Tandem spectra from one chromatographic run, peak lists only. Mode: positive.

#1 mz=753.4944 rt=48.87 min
strong (>30%): 693.5256 694.5583
medium (5-30%): 184.1280 569.5507 570.6334 735.7279 736.6700
weak (<5%): 379.3114 392.3718 662.5887 695.4752 706.5518 718.4469 734.8096

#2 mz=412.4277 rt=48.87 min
strong (>30%): 301.1410 394.4045
medium (5-30%): 90.0544 171.0060 189.0157 300.3265 310.3100 338.3748 351.3603 356.3891
weak (<5%): 111.1168 282.3152 326.3366 352.3938

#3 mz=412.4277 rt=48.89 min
strong (>30%): 394.4665 395.4321
medium (5-30%): 301.3097 338.4178 352.0891 377.4584
weak (<5%): 167.1679 355.2121 356.2986 367.4348 370.3519 376.6791 378.2694 384.4374

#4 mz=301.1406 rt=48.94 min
strong (>30%): 245.2253 283.2338 284.0971
medium (5-30%): 149.1553 150.9488 175.1596 189.2419 193.2079 201.1482 217.2557 222.9864 227.2120 241.1591 242.1466

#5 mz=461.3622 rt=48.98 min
strong (>30%): 85.1150 99.1010 141.1116 155.1052 289.0779 303.1242 307.1607
medium (5-30%): 113.0928 149.0483 321.2102
weak (<5%): 97.1213 139.8275 167.1117 443.4774

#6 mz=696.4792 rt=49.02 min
strong (>30%): 527.2568 528.2588 536.2994 584.3223 592.3634 640.3836
medium (5-30%): 184.0733 221.1546 363.1722 364.1753 419.2325 472.1974 583.3177 648.4209

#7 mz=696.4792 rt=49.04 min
strong (>30%): 679.4440
medium (5-30%): 639.6279 640.4447 648.4494
weak (<5%): 584.4036 622.4809 633.5394 661.4258 680.0812

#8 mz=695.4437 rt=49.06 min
strong (>30%): 184.0735 527.2554 583.3184 639.3806 695.4424
medium (5-30%): 185.0771 186.0779 221.1542 363.1721 419.2344 471.1921 535.2973 591.3596 647.4233

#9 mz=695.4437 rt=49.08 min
strong (>30%): 639.3885 647.4562
medium (5-30%): 583.3187 621.4208 677.4453
weak (<5%): 184.0598 363.1469 419.2426 475.2428 565.3272 591.3432 648.3242 650.5431 661.5048

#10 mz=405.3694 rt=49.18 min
strong (>30%): 293.2279
medium (5-30%): 294.2931 387.3956
weak (<5%): 149.0422 247.2280 251.2122 265.2837 275.2540 279.2824 289.0504 349.1563 369.4495 377.2419 388.2725

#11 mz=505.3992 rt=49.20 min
strong (>30%): 449.4485 487.4645
medium (5-30%): 375.2041 377.4461 435.4267 447.5484 448.5188 469.5471 497.2883
weak (<5%): 239.2230 263.2309 279.2180 319.3438 486.5347

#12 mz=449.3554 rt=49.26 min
strong (>30%): 85.0920 141.1337 142.0869 289.0937 290.1733 291.1308 309.1864 431.4486 432.9654
medium (5-30%): 99.1246 100.1393 143.1882 308.2042 391.3773

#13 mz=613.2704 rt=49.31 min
strong (>30%): 239.1835 594.5995 595.6077 596.2672
medium (5-30%): 327.3730 340.0429 557.4726
weak (<5%): 357.3162 358.2170 442.5332 483.4005 555.7349 566.7073 578.6431

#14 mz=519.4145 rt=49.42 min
strong (>30%): 501.4557
medium (5-30%): 151.1639 193.1593 337.3742 432.3857 445.4440 461.5249 463.2993 473.3356 483.3993 502.3401
weak (<5%): 393.3472 449.4457 459.4876

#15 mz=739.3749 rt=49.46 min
strong (>30%): 184.0735
medium (5-30%): 95.0851 126.0564 155.0099 211.0350 267.1685 443.4992 523.1058 528.0735 644.0090 648.4208 651.7971 674.9016 679.1392

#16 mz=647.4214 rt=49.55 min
strong (>30%): 591.4103
medium (5-30%): 479.2202 535.3041 629.6015
weak (<5%): 379.3604 423.1078 480.2778 506.5635 536.3244 587.6058 592.2275

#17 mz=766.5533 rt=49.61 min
strong (>30%): 625.6274 679.4899 749.6271
medium (5-30%): 184.1624 375.3684 413.4380 579.6582 580.7529 581.7148 647.6599 707.5790 708.6981 720.6156 748.7484

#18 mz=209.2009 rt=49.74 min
strong (>30%): 149.0330 167.0187 191.0618
medium (5-30%): 139.1316
weak (<5%): 151.1704 163.1942 181.1969

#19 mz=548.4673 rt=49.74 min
strong (>30%): 437.1880 493.2500
medium (5-30%): 363.3230 395.1409 439.2038 451.2040 495.2665 507.2644
weak (<5%): 95.0851 109.1011 123.1171 227.1647 381.1256 389.3391

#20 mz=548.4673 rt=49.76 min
strong (>30%): 493.2760
medium (5-30%): 363.3711 486.5085 495.2837 507.2141 530.5273 531.4092
weak (<5%): 227.0739 243.2729 437.2704 451.3093 502.5063 512.6095 529.5507

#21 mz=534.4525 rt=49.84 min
strong (>30%): 423.1715 479.2343
medium (5-30%): 356.3893 367.1095
weak (<5%): 95.0855 97.1009 106.9960 109.1010 123.1169 264.2672 273.7197 276.8950 329.1314 385.1938

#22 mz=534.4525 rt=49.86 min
strong (>30%): 479.2126 516.4810
medium (5-30%): 264.3286 347.2214 356.4209 447.4319 475.4646 476.5188 478.5724 488.5359 498.6064 517.4430
weak (<5%): 279.2579 479.8664

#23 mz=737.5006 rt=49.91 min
strong (>30%): 552.6269 678.5923 679.4819
medium (5-30%): 183.9742 551.8873 576.4930 607.4321 625.6960 661.5430 677.5619 719.6486 720.5430
weak (<5%): 482.3095 691.5605

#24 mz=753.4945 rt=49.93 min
strong (>30%): 146.9820 184.0735 649.4299
medium (5-30%): 185.0775 547.4717 548.4762 569.4546 570.4568 648.4288 693.4606
weak (<5%): 121.1013 124.9993 186.0783 647.4249

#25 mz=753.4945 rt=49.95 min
strong (>30%): 183.9752 693.4404 694.4834 707.5191
medium (5-30%): 392.3350 569.4366 570.5202 648.5904 649.5729 680.5629 695.5709 706.5632 735.7155 736.6520

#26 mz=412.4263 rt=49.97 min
strong (>30%): 394.4377
medium (5-30%): 282.2853 301.2687 370.4345 384.4380 395.4025
weak (<5%): 203.1600 270.2172 286.3480 287.2919 342.3607 368.3931 381.4018 382.3640

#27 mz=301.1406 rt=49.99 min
strong (>30%): 217.0732 255.2381 283.3224
medium (5-30%): 85.0671 135.1744 139.1844 187.1389 227.1776 231.2104 241.1698 265.2750 267.2313 273.1684 282.3482

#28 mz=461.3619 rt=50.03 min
strong (>30%): 99.1205 141.1203 155.1628 289.1195 303.1052 307.1688
medium (5-30%): 149.1232 321.3095
weak (<5%): 83.0849 167.0554 287.7332 301.0329 443.4118 444.3877

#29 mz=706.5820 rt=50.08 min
strong (>30%): 184.0735
medium (5-30%): 124.9999 185.0771 186.0778
weak (<5%): 187.0810

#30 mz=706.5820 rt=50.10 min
strong (>30%): 184.0730 185.0584
medium (5-30%): 186.0594 340.0142 688.6874
weak (<5%): 187.0635 349.3643 538.2382 566.3105 580.3060 594.3337 608.2844 622.2781 687.6741

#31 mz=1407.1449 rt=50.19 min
strong (>30%): 703.6784 704.6229 886.7271 887.7101
weak (<5%): 367.0987 685.6210 686.7356 705.2449 717.6216 718.6525

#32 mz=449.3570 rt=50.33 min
strong (>30%): 141.1304 142.1108 289.1734 290.1757 291.1350 309.2516 431.4596 433.0667
medium (5-30%): 100.1162 143.1261 149.1095 308.1952 391.4426 413.4467

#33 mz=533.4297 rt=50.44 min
strong (>30%): 515.5284
medium (5-30%): 473.4247 475.5732 477.3828 487.3764 497.5559 516.4564
weak (<5%): 151.1918 165.1577 191.2456 265.3083 347.3519 505.4596 524.9547

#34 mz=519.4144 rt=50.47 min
strong (>30%): 501.5178
medium (5-30%): 191.2425 461.4836 462.8386 463.4760 502.5692
weak (<5%): 121.1468 165.1481 205.1857 223.2560 263.2896 375.3400 459.5290 500.5103

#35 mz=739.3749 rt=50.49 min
strong (>30%): 722.4183
medium (5-30%): 184.0833 598.5441 648.5151 721.7336
weak (<5%): 365.3035 383.4174 597.6677 647.5903 680.5227 681.6088 720.4237

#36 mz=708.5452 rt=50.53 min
strong (>30%): 184.0736
medium (5-30%): 185.0771 186.0779
weak (<5%): 124.9999

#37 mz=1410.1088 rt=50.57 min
strong (>30%): 703.6608 704.6844 706.6392 707.5964 889.7335 890.6815
medium (5-30%): 705.9050 720.6442 888.9204
weak (<5%): 717.6609 718.7072 721.6425 886.7634 887.7891

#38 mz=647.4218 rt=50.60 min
strong (>30%): 647.4230
medium (5-30%): 535.2979 591.3610
weak (<5%): 423.1723 479.2349

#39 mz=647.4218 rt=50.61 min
strong (>30%): 591.4270
medium (5-30%): 479.2930 535.3390
weak (<5%): 423.2733 536.2968 629.6524

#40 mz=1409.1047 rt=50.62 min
strong (>30%): 703.5988 706.5553 889.6399
medium (5-30%): 704.6241 705.7688 720.5910 886.6699 887.7760 888.9133
weak (<5%): 685.6399 717.5922 809.6875 830.6021 890.5024

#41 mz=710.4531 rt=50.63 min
strong (>30%): 184.0735 185.0771 186.0780
medium (5-30%): 187.0813
weak (<5%): 102.9169 125.0003 188.0826 323.1322 351.1111 379.3722 506.8540 562.4995 603.5210 648.3202

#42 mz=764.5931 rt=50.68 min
strong (>30%): 184.0142 579.5676 623.5455 706.5955
medium (5-30%): 578.6478 705.9890
weak (<5%): 526.4948 577.5864 688.8067 704.7241 729.6852 734.4498 746.5602 747.7153

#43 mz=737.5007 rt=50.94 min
strong (>30%): 552.5246 679.5056
medium (5-30%): 184.0828 551.4922 661.4315 678.8991 681.4290 718.8363 719.7350
weak (<5%): 623.1908 625.6056 691.8021 702.4254 720.6489

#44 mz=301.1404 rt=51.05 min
strong (>30%): 240.2986 241.1113 283.3518 284.2219
medium (5-30%): 163.1751 165.0715 177.2111 189.2347 201.2074 217.2349 228.1749 245.2042 272.2690 273.3018

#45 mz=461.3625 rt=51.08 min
strong (>30%): 85.1070 141.1325 155.1340 289.1468 303.1207 307.2322
medium (5-30%): 148.9800 195.1480 321.2824 443.4154
weak (<5%): 167.0855 177.1601 205.2195 444.2268

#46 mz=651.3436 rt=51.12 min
strong (>30%): 295.2566 321.9858 634.2440
medium (5-30%): 277.2456 595.3974 632.8667
weak (<5%): 165.2043 181.1846 341.3832 371.1820 539.3723 593.5690 594.4738 631.9631

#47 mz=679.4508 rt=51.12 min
strong (>30%): 549.3123 605.3748 661.4377
medium (5-30%): 184.0735 493.2503 495.2650 511.2600 551.3287 567.3232 623.3845
weak (<5%): 163.1120 185.0771 607.3928 679.4437

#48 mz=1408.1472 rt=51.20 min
strong (>30%): 703.6675 704.6461 886.7349 887.7450
medium (5-30%): 705.6462 888.7404
weak (<5%): 367.2156 685.6157 686.7079 717.6684 718.6876 719.6713 806.8971

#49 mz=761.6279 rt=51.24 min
strong (>30%): 184.0660 703.5375
medium (5-30%): 185.1489 283.3546 483.3892 523.4363 576.4687 620.5425 701.7927 702.9163 743.5621 744.6574
weak (<5%): 309.3798 715.8383

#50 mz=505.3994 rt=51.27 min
strong (>30%): 487.4835
medium (5-30%): 151.1864 393.1730 420.2982 432.4961 447.4750 449.4611 459.5024 469.3112
weak (<5%): 223.2088 281.2969 411.3522 421.4558 433.2062

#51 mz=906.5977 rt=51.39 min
strong (>30%): 746.7256 806.9880 848.6298 871.5629 888.8574 889.6510
medium (5-30%): 184.2069 627.6360 628.6520 766.6719 772.6223 794.9221 887.8215 898.2682

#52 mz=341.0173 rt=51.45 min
strong (>30%): 95.1219 267.1135 285.3145
medium (5-30%): 83.0822 123.1313 151.1042 165.1909 167.0786 265.2941 283.3302 299.2788 323.3689 325.0234 326.1478

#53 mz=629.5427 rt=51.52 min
strong (>30%): 341.3273 342.3352 343.3313
medium (5-30%): 270.2907 271.3074 611.6676
weak (<5%): 203.1677 204.1459 269.3304 281.3235 309.2083 344.3305 345.3651 612.5681

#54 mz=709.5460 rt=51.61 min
strong (>30%): 184.0735 185.0772 186.0779
weak (<5%): 124.9999 187.0813 341.3254

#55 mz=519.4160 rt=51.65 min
strong (>30%): 501.4780
medium (5-30%): 459.4921 461.5103 463.4423 473.5356 483.5592 502.3952
weak (<5%): 123.1511 151.0934 253.2630 351.3372 377.3453 379.3753 407.4218

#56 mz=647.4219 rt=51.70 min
strong (>30%): 535.2976 591.3607 647.4229
medium (5-30%): 479.2350

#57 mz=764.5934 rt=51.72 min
strong (>30%): 184.0407 579.5536 623.5240 706.5638
medium (5-30%): 526.4181
weak (<5%): 478.4285 524.3084 577.5835 578.7005 729.6814 746.7081

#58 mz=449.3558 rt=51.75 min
strong (>30%): 85.0637 141.1571 142.1426 289.2414 290.1774 291.1559 309.1966 431.4393
medium (5-30%): 86.1026 99.1061 143.1722 308.1934 391.3602 413.4141

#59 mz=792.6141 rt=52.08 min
strong (>30%): 607.6184 734.6240
medium (5-30%): 184.0391 605.5618 606.6575 651.5872 733.5936
weak (<5%): 609.5787 707.6339 748.5586 757.7712 773.9988 774.6187 775.6404

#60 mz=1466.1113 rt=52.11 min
strong (>30%): 732.6972 733.6973 734.6749
medium (5-30%): 746.6990 747.6998 748.6876 916.7517 1407.1813
weak (<5%): 707.7744 759.9259 818.7968 915.7540 917.7615

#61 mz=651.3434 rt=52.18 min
strong (>30%): 295.2339 321.9656 634.3360
medium (5-30%): 277.2499 595.4683 633.5403
weak (<5%): 151.1540 181.1555 195.2036 341.2273 371.1140 519.5436 591.5095 632.0623

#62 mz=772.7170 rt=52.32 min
strong (>30%): 184.0736
medium (5-30%): 185.0771 186.0780 326.3781
weak (<5%): 124.9999 198.0892 385.2738

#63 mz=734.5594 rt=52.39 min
strong (>30%): 184.0681
medium (5-30%): 185.0499 186.0686

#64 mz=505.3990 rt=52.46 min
strong (>30%): 487.4426
medium (5-30%): 447.4693 449.2923 459.3682 469.5253
weak (<5%): 179.1961 251.2781 361.4296 375.3040 421.4807 431.4523 445.4252 463.5549 488.4111

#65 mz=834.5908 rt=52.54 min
strong (>30%): 184.0010
medium (5-30%): 185.0185 185.9956 227.2752 309.3080 649.5502 747.6200
weak (<5%): 208.0257 523.3952 627.6620 746.8038 775.6418 816.6135 817.6450

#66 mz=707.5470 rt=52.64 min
strong (>30%): 184.0536
medium (5-30%): 185.0569 661.5223 689.6969
weak (<5%): 186.0382 651.5435 688.6669 690.8472

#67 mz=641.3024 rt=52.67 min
strong (>30%): 267.2502 624.2206
medium (5-30%): 339.9754
weak (<5%): 137.1448 517.7437 622.2683 622.9382

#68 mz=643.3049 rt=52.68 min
strong (>30%): 267.2899 626.1665
medium (5-30%): 268.3299 269.3047 340.0751 342.1143
weak (<5%): 341.1086 343.0567 559.6652 585.5324 624.0846 624.9185 626.9082

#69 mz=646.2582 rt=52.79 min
strong (>30%): 627.5995 628.5664 629.4583
medium (5-30%): 267.3234 295.3075 309.3821 362.2646 364.2740 533.6200 588.5165 589.5179 590.3834 600.6876 637.8807

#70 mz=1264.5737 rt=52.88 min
strong (>30%): 309.2771 783.0294 783.8195
medium (5-30%): 269.0753 328.3368 333.3269 478.5244 574.8102 612.4578 906.6302 1045.7740 1061.8746 1071.6440 1204.8553

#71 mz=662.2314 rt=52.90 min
strong (>30%): 493.2503 494.2546 549.3126 550.3161 605.3764 606.3787
medium (5-30%): 95.0853 184.0731 437.1866 438.1886
weak (<5%): 109.1013 399.2037 418.4737 453.5480

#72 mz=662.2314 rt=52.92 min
strong (>30%): 605.3896 606.3893
medium (5-30%): 549.4149 550.3841 644.6414 645.6254
weak (<5%): 227.1673 307.3205 476.4722 521.5221 533.2954 585.9438 626.8107 643.6143

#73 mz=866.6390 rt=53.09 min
strong (>30%): 681.6569 808.6922
medium (5-30%): 184.1176
weak (<5%): 255.2166 269.1869 524.6772 525.6551 683.6376 734.6733 735.8074 781.6295 807.6754 848.9447 849.7192

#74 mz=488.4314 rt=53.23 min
strong (>30%): 470.4106 471.4092
medium (5-30%): 149.1428 431.4359 432.3185 453.3624 488.4345
weak (<5%): 124.1610 137.0762 202.0064 222.2306 320.3678 359.4413 460.5254

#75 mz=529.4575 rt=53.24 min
strong (>30%): 412.4704 511.4948
medium (5-30%): 217.1518 328.3751 356.4111 473.3061 494.5963 510.5713 512.3924
weak (<5%): 357.4358 371.3855 384.4085 385.4317 398.4648

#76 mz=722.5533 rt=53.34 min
strong (>30%): 184.0649 359.2866 364.2791
medium (5-30%): 185.0855 186.0537 361.3235 362.2880 598.5570 662.5482 704.5577
weak (<5%): 581.5905 597.5937 666.4904 705.6399

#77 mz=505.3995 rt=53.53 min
strong (>30%): 449.4264 487.5154
medium (5-30%): 109.1154 149.1054 235.2379 326.4006 421.2368 446.3551 459.3052 469.4782 477.6901 488.5467 497.1519
weak (<5%): 305.2355

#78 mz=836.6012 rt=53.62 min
strong (>30%): 184.0642 651.6326
medium (5-30%): 185.0394
weak (<5%): 186.1542 649.5515 677.7568 678.6686 694.6528 722.7537 738.7308 749.6566

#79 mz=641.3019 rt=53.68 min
strong (>30%): 267.2732 624.2649
medium (5-30%): 340.0479 623.0970
weak (<5%): 153.1958 249.2125 622.2029

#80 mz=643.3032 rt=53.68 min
strong (>30%): 267.2748 626.3354
medium (5-30%): 268.3316 269.2832 340.1133 341.1074 342.0268 624.8446 625.7100
weak (<5%): 151.1372 250.2837 342.8110 359.2653 623.4442

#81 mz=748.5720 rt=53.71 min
strong (>30%): 184.0735
medium (5-30%): 185.0772 186.0779
weak (<5%): 125.0002 748.5761

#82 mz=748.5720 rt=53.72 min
strong (>30%): 184.0351 388.2740 390.2580
medium (5-30%): 185.0792 186.0235 359.2868 361.2252 362.2620 387.4542 607.5958 624.6152 730.5576
weak (<5%): 364.3721 563.5786

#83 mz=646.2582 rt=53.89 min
strong (>30%): 627.6009 628.6972
medium (5-30%): 307.3348 342.1679 514.5605 587.5756 590.4351 600.6525 601.5466 604.6218 609.4776 610.7111 629.4637 637.6456

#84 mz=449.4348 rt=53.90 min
strong (>30%): 281.2632 309.2961 323.3095 431.4668
medium (5-30%): 141.0924 239.1875 253.1985 267.2603 290.1788 291.2115 295.2311 337.3135 351.3196 365.3353

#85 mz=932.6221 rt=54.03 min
strong (>30%): 870.3876 872.6054 873.6683 914.7387 915.6505
medium (5-30%): 287.0089 689.7028 733.3013 785.6769 813.6865 858.7665 879.1902 897.6160 898.7614

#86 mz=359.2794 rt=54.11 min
strong (>30%): 135.0073 247.1633 251.0088 289.1738 303.2430 341.3727
medium (5-30%): 149.1612 151.1097 157.1809 159.1534 185.2000 197.1497 201.0647 267.3277

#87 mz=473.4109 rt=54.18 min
strong (>30%): 135.0114 360.3307 361.2656
medium (5-30%): 132.1650 136.0120 136.9622 177.1957 247.1345 248.0800 249.1632 342.4138 351.3254 417.4148 455.4979

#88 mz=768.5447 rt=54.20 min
strong (>30%): 184.0736
medium (5-30%): 146.9820 339.2894 340.2931 563.5040 585.4858 627.5264
weak (<5%): 95.0854 109.1011 124.9999 185.0770 341.2959 626.5244 709.4780

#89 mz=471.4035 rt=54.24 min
strong (>30%): 134.9900 247.1052 359.2650
weak (<5%): 89.0821 106.9772 113.1160 116.9941 183.1413 201.1108 357.0782 357.7221 359.9464 415.2531

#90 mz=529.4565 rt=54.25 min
strong (>30%): 511.4605
medium (5-30%): 189.1676 217.1895 412.4718 473.3553 483.5657 512.2853
weak (<5%): 221.2234 283.2142 389.1764 466.6741 471.6841 473.9743 493.5655

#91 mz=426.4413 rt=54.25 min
strong (>30%): 179.0002 194.9954 197.0113 210.9924 247.0636 259.2054 263.0586 265.0742 279.0897 300.3258 396.4214 408.4242
medium (5-30%): 223.9005 260.0095

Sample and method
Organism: Homo sapiens
Acquired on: LTQ Orbitrap Velos
Material: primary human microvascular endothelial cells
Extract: MPLEx chloroform phase (lipids)
Time: 48 h
Method: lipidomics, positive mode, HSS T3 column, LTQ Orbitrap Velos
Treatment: mock infection
Study: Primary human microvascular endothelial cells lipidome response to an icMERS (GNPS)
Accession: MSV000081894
